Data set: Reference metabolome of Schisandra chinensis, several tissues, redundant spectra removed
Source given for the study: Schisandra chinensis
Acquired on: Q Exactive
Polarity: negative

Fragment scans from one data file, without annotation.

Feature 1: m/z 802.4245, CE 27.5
61.9884:100 209.1190:4 277.2172:4

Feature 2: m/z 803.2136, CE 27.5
69.0954:8 69.0994:2 85.0294:2 93.0346:4 125.0247:3 135.0455:8 137.0245:4 151.0042:2 165.0196:4 167.0350:2 179.0354:4 179.1079:2 191.0561:20 223.0972:2 227.0352:36 228.0397:3 255.0299:55 256.0352:9 284.0328:55 285.0403:49 286.0437:4 352.0808:2 353.0862:7 367.1179:4 417.0829:100 418.0868:12

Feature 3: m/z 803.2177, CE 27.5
125.0245:2 137.0245:3 165.0191:2 191.0570:5 223.0976:3 227.0351:37 228.0388:3 255.0299:49 256.0357:7 284.0328:57 285.0395:19 367.1174:2 417.0829:100 418.0863:14

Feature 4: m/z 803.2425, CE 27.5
59.0137:3 85.0295:5 93.0345:4 125.0248:3 135.0452:10 151.0399:2 165.0195:3 173.0459:2 179.0343:3 179.1078:9 191.0563:29 192.0595:3 223.0978:12 227.0352:38 228.0378:2 229.0504:4 255.0299:50 256.0356:6 284.0329:52 284.0642:3 285.0403:44 286.0440:5 352.0802:3 353.0859:8 417.0827:100 418.0858:12 429.2107:2 803.2360:3

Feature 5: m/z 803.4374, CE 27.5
95.0141:4 99.0088:7 151.0403:18 151.0766:42 152.0845:30 153.0913:2 162.1051:2 171.1034:3 184.0741:7 190.1003:4 193.0867:3 208.1108:3 209.1548:59 210.1586:5 247.1704:5 252.1003:12 265.1812:12 291.1605:4 291.1968:7 309.1716:100 309.2072:18 310.1744:10

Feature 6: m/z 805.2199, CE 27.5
85.0296:8 93.0346:2 135.0454:6 161.0245:2 173.0457:2 179.0350:6 191.0563:100 192.0603:5 289.0714:4 353.0885:20 354.0916:2

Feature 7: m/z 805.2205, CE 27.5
85.0296:8 93.0347:2 137.0246:3 191.0563:100 192.0597:4 353.0880:10

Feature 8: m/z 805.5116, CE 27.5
59.0137:5 61.9882:3 71.0138:3 82.9544:7 89.0246:3 101.0246:5 195.1390:11 223.1337:7 253.0930:18 275.2009:6 293.2126:100 294.2160:10

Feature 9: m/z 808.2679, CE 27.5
59.0138:2 61.9883:100

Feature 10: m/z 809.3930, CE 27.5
59.0139:100 103.0151:64 125.0249:4 209.1183:3

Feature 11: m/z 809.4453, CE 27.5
61.9883:4 82.9545:5 84.9513:15 85.0044:100

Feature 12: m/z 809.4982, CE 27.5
78.9592:100 136.9902:59 173.1384:58 228.9554:76 277.2181:82 374.9026:71 653.0780:69 687.3276:71

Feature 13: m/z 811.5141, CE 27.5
61.9883:100 65.9711:83 78.9590:100 233.7591:72 279.2352:80 378.4611:82 506.5500:83 611.4207:77

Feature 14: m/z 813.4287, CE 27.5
60.9931:19 88.9881:100 89.0245:5

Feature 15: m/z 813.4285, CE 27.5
60.9931:21 61.9883:2 88.9882:100 89.0246:8

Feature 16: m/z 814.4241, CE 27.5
61.9884:100

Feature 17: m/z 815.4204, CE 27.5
57.0345:4 59.0139:2 61.9884:16 80.9652:3 225.0388:2 509.3252:100 510.3282:20 523.3403:4 815.4180:23

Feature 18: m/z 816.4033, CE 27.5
61.9884:100

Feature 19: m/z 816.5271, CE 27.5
253.0928:5 277.2174:100 278.2208:10

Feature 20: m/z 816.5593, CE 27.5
59.0139:100 103.0149:55 159.8429:12 168.9893:11 181.1969:13 242.7807:12 270.8761:14 374.1820:12 440.9026:13 521.5526:14 779.8970:14

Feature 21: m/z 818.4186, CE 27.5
61.9883:100 80.9652:3

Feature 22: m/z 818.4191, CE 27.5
61.9883:100

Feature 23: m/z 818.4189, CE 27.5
61.9883:100

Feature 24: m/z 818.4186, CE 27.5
61.9883:100

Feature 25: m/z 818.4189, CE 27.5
61.9883:100

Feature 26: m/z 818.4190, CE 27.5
61.9883:100

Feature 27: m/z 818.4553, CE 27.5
61.9883:100

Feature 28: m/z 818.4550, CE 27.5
61.9883:100

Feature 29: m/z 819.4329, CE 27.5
61.9883:5 69.0127:4 71.0139:8 80.9651:3 177.0921:4 192.1160:7 205.1236:4 207.1390:2 218.0948:2 220.1469:42 221.1547:100 222.1580:9 236.1055:83 237.1092:6 293.1761:59 294.1796:7

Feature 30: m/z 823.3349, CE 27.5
61.9881:3 71.0138:5 78.9591:100 78.9861:3 79.9574:6 80.9652:27 94.9809:5 96.9697:5 99.9261:15 109.0658:3 115.9209:27 116.9287:41 117.9289:2 152.9960:28 155.9521:2 163.8970:3 164.9866:3 172.9546:3 178.8845:7 179.8923:34 180.9007:12 181.9080:3 195.0063:2 196.8950:32 209.1186:10 219.9232:2 225.0079:6 235.9183:6 236.9261:8 253.9288:3 389.0083:3 720.4945:2 732.2967:3 755.2895:3 805.3275:2 823.3295:53

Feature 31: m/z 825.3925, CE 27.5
83.0503:7 84.0217:2 163.1131:4 165.1286:3 209.1184:100 210.1215:7 227.1291:43 228.1317:3 259.1560:2 287.0561:3 341.1029:2 356.1274:2 357.1348:2 371.1518:2 373.1290:11 388.1524:7 403.1763:35 404.1802:6

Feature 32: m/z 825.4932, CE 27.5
62.4444:38 65.6022:40 68.6704:41 70.6498:65 70.6534:100 111.0297:41 143.6050:36 166.7551:34 241.4985:41 613.4759:43

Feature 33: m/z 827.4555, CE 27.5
59.0138:100 69.0130:2 69.0171:6 103.0151:59

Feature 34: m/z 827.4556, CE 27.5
59.0138:100 103.0151:63

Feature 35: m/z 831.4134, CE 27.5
61.9883:7 69.0616:7 209.1186:2 225.0380:2 525.3202:100 526.3229:20 539.3341:3 831.4133:26

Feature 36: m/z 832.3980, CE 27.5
61.9883:100

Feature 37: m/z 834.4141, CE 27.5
61.9883:100

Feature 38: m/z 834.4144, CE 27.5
61.9884:100 69.0139:3

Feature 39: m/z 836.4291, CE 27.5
61.9883:100

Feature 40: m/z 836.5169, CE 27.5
61.9884:100
